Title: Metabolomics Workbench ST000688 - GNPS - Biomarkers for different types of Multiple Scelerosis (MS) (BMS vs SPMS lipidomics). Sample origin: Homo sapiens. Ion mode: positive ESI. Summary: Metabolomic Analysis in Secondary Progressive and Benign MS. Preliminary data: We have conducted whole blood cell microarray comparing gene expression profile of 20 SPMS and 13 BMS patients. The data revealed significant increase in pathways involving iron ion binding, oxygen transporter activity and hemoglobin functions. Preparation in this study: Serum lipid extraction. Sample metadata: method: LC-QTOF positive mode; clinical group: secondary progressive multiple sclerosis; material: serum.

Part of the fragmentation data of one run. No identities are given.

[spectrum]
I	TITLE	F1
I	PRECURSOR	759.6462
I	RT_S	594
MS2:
125.0001(8) 184.0726(379) 185.0757(50) 481.4234(16) 495.4413(13) 503.3359(13) 503.4086(11) 517.4288(8)
531.4327(11) 565.5336(10) 757.1289(8) 757.1833(16) 759.6430(999)

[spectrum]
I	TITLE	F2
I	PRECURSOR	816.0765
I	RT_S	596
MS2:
184.0730(999) 185.0780(128) 517.4215(83) 519.4409(94) 521.4546(61) 523.4777(119) 543.4455(164) 545.4543(113)
549.4890(68) 551.5001(216) 571.4702(105) 573.4799(122) 575.4988(87) 577.5226(253) 757.5142(53) 797.7761(55)
799.6760(89) 801.7105(62)

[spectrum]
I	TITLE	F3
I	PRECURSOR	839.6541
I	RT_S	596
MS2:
184.0726(16) 261.2162(8) 262.2503(9) 264.2679(14) 265.2641(10) 287.2394(10) 509.4492(9) 535.4705(15)
559.5660(11) 563.5031(20) 585.5709(8) 597.4874(14) 599.5012(12) 656.6298(8) 762.5081(21) 821.6998(21)
836.9845(9) 839.6519(999)

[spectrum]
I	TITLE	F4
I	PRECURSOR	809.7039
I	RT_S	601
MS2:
184.0727(57) 509.4501(31) 510.4579(22) 511.4614(17) 533.4579(16) 535.4656(19) 537.4780(16) 538.4836(17)
547.4703(17) 548.4808(16) 549.4785(35) 552.4972(18) 563.4974(18) 564.5035(16) 626.5161(20) 626.5850(19)
750.5750(33) 809.7057(999)

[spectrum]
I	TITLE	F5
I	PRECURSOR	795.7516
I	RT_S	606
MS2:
493.4243(121) 494.4268(199) 495.4394(561) 496.4432(922) 521.4554(526) 522.4589(999) 523.4706(187) 524.4738(424)
549.4865(339) 550.4898(777) 551.5009(68) 552.5054(130) 577.5181(203) 578.5210(577) 605.5477(50) 606.5521(163)
778.7004(41) 793.1646(25)

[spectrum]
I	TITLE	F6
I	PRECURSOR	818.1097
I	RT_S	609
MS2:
184.0737(440) 185.0797(143) 519.4405(325) 521.4550(960) 523.4672(474) 535.4801(175) 545.4554(776) 547.4719(999)
551.5003(353) 561.4819(252) 573.4864(653) 575.4964(161) 577.5151(216) 579.5340(362) 601.5181(183) 783.6919(177)
801.6892(179) 816.0873(130)

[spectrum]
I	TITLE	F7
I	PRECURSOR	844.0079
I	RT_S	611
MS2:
184.0713(545) 517.4554(290) 523.4647(324) 545.4514(265) 547.4658(415) 549.4888(593) 551.4972(283) 561.4944(708)
563.5220(504) 571.4729(593) 573.4866(999) 577.5162(540) 599.5037(503) 601.5109(499) 605.5517(326) 825.7286(550)
827.7315(245) 829.7021(245)

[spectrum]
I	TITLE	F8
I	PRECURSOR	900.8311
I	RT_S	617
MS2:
575.5028(103) 576.5071(186) 577.5121(220) 578.5226(95) 579.5267(92) 598.4913(68) 599.5018(281) 600.5078(712)
601.5131(999) 602.5231(701) 603.5276(916) 604.5386(396) 605.5416(447) 626.5233(191) 627.5280(288) 629.5424(70)
865.7561(136) 883.7675(913)

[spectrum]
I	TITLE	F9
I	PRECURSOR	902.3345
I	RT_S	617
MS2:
576.5057(36) 577.5097(40) 596.8577(52) 597.8629(673) 598.8651(48) 600.5060(64) 601.5104(140) 602.5164(189)
603.5245(214) 604.5309(163) 605.5367(131) 606.5440(65) 613.8918(330) 628.5330(38) 629.5355(38) 801.6927(43)
885.7718(186) 902.3246(999)

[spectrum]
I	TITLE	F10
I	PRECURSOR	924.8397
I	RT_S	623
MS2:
203.1788(64) 265.2521(31) 269.2258(73) 287.2366(119) 313.2526(81) 337.2726(29) 339.2891(133) 575.5020(38)
577.5185(356) 601.5189(140) 603.5339(999) 623.5023(121) 625.5184(684) 627.5338(158) 651.5341(347) 889.7656(40)
907.7747(465) 921.8201(31)

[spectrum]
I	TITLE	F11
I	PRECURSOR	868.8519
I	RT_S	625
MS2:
236.2365(29) 262.2520(89) 264.2676(110) 392.3866(10) 584.5769(7) 585.4805(5) 586.4901(9) 586.5903(88)
612.6059(102) 614.6218(50) 853.7228(17) 868.8456(999)

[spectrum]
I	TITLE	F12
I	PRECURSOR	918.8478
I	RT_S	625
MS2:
264.2672(49) 612.8832(58) 613.8890(817) 614.6215(54) 614.8931(999) 615.8955(67) 918.8566(414)

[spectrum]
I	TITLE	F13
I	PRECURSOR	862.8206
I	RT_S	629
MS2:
263.2361(20) 265.2519(28) 549.4872(45) 561.4871(133) 563.5021(999) 565.5185(494) 575.5031(503) 577.5186(543)
589.5184(776) 591.5329(174) 603.5345(497) 617.5485(25) 845.7598(67) 860.0084(23)

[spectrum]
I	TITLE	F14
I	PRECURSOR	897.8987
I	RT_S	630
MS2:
264.2704(55) 576.5063(59) 577.5192(48) 590.5267(45) 591.5305(51) 599.5055(59) 600.5039(98) 601.5206(66)
602.5252(44) 604.5400(40) 612.5067(59) 615.5341(50) 616.6244(47) 624.5008(64) 879.7750(78) 880.7399(70)
894.7614(999) 894.8499(49)

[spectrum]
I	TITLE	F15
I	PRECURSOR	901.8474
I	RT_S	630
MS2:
289.2519(52) 339.2887(72) 551.5026(54) 552.5059(90) 577.5182(335) 578.5217(571) 599.5027(182) 600.5063(344)
601.5184(580) 602.5215(999) 603.5337(419) 604.5370(766) 605.5493(113) 606.5521(227) 627.5340(191) 628.5377(433)
866.7673(99) 884.7784(545)

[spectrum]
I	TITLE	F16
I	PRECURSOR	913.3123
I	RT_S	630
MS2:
566.5245(222) 577.5201(229) 578.5235(383) 591.5325(451) 592.5359(706) 600.5050(334) 601.5175(332) 602.5220(737)
603.5353(336) 604.5392(672) 608.8574(225) 609.8620(261) 610.8748(274) 628.5362(489) 855.7391(318) 895.8682(239)
896.7775(353) 913.3194(999)

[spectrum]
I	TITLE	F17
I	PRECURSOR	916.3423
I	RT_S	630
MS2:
591.5323(34) 601.5182(63) 602.5195(147) 603.5255(118) 605.5419(35) 610.8738(38) 611.8803(477) 612.8849(439)
613.8899(141) 615.5323(81) 616.5380(162) 617.5443(184) 618.5544(107) 619.5574(114) 628.5359(36) 629.5403(39)
899.7953(117) 916.3401(999)

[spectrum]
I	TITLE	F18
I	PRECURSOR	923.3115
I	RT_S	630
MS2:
88.1133(17) 551.5024(14) 575.5222(12) 577.5092(19) 578.5187(16) 602.5196(9) 625.5104(9) 634.8685(21)
650.5207(24) 863.7094(11) 881.7496(16) 906.7535(9) 920.7433(9) 921.7759(55) 923.3079(999)

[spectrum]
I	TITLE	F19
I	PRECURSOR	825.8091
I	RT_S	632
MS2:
239.2361(21) 523.4719(97) 524.4760(210) 551.5035(625) 552.5067(999) 579.5345(79) 580.5386(197)

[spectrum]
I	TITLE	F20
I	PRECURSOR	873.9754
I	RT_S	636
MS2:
264.2680(54) 265.2670(112) 573.4849(50) 574.4853(85) 575.5024(999) 576.5059(346) 577.5154(911) 591.5332(193)
599.4957(103) 600.5029(293) 601.5151(926) 602.5161(92) 603.5334(362) 616.6241(151) 617.6300(72) 856.7499(139)
857.7632(81) 859.7756(127)

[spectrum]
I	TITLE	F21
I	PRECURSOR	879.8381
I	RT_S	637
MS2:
266.2552(20) 550.4897(22) 575.5031(25) 576.5054(123) 577.5125(334) 578.5201(710) 579.5251(999) 580.5292(845)
581.5397(198) 582.5425(141) 603.5334(67) 604.5375(342) 605.5412(687) 606.5441(622) 607.5565(33) 608.5621(29)
862.7828(70)

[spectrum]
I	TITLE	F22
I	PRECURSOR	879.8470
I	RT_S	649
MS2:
552.5060(21) 577.5183(576) 578.5214(974) 579.5329(573) 580.5364(999) 605.5490(470) 606.5527(948) 608.5668(27)
862.7912(37) 876.9861(27)

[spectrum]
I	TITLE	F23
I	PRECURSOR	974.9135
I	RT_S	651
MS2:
88.0752(6) 88.1127(145) 603.5424(6) 604.5302(7) 871.7784(5) 872.7740(46) 873.7772(155) 948.8138(10)
956.9368(5) 974.9076(999)

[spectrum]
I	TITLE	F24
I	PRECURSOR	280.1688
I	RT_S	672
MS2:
121.0290(54) 122.0319(44) 149.0233(999) 150.0266(962) 205.0853(39) 206.0892(109)

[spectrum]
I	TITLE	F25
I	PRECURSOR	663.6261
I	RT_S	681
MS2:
327.0781(6) 383.1387(10) 439.2024(34) 495.2634(137) 525.8908(7) 526.8959(26) 542.9209(6) 543.9166(20)
544.9069(6) 551.3273(113) 561.9263(7) 603.9703(7) 607.3885(116) 661.4922(9) 663.6268(999)

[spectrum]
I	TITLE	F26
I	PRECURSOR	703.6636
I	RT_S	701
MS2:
71.0859(5) 184.0722(157) 265.2560(5) 685.5644(15) 701.3947(7) 703.6570(999)

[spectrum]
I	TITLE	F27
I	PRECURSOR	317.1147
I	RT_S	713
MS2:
80.9475(40) 88.1135(27) 98.9737(50) 136.9837(24) 163.0753(26) 196.9446(26) 197.0470(53) 238.9651(23)
256.9635(322) 257.0011(28) 257.0722(68) 257.2654(48) 258.2487(20) 258.9932(20) 271.2040(37) 274.9724(90)
299.1826(52) 317.1137(999)
